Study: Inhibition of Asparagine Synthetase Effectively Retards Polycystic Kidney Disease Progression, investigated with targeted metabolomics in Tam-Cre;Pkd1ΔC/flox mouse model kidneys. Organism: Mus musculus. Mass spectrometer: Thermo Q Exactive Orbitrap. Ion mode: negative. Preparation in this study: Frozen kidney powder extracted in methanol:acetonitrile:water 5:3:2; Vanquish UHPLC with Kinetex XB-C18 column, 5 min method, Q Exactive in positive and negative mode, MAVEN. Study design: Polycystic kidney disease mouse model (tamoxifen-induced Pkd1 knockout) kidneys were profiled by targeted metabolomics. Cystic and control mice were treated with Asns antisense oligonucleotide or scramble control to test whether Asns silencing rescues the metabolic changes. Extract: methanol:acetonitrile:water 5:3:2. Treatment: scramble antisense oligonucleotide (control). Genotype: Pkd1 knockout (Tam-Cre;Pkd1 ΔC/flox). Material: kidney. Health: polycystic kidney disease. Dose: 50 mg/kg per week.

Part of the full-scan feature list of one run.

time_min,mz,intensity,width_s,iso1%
0.73,66.010,7.2e4,2,-
0.73,680.957,6.8e5,5,-
0.73,434.948,5.8e5,5,-
0.73,322.000,5.5e5,5,-
0.73,666.942,5.5e5,5,-
0.73,157.994,3.4e5,6,-
0.73,570.923,2.1e5,5,-
0.73,756.932,1.8e5,4,-
0.73,254.968,1.7e5,5,-
0.73,337.974,1.5e5,5,-
0.73,624.874,1.4e5,5,-
0.73,210.963,1.3e5,5,-
0.73,360.953,1.1e5,6,-
0.73,668.900,1.1e5,5,-
0.73,458.930,7.9e4,4,-
0.73,832.906,7.5e4,2,-
0.73,779.938,7.2e4,2,-
0.73,616.927,7.1e4,4,-
0.73,111.009,7.0e4,3,-
0.74,322.955,6.3e5,5,-
0.74,600.952,1.9e5,5,-
0.74,147.959,1.4e5,29,-
0.74,422.930,9.3e4,4,-
0.74,742.916,8.7e4,4,-
0.74,682.916,2.2e5,4,-
0.74,698.929,1.1e5,2,-
0.74,698.890,9.9e4,3,-
0.74,750.903,9.2e4,4,-
0.75,501.981,3.1e5,5,-
0.75,690.903,2.4e5,4,-
0.75,120.032,1.9e5,21,-
0.75,682.955,1.5e5,5,-
0.75,854.908,1.2e5,4,-
0.75,667.945,1.2e5,4,-
0.75,213.086,9.9e4,4,-
0.75,65.015,6.2e4,2,-
0.75,778.934,2.3e5,4,-
0.75,173.104,2.0e5,4,-
0.75,846.921,1.3e5,5,-
0.75,239.997,1.2e5,5,-
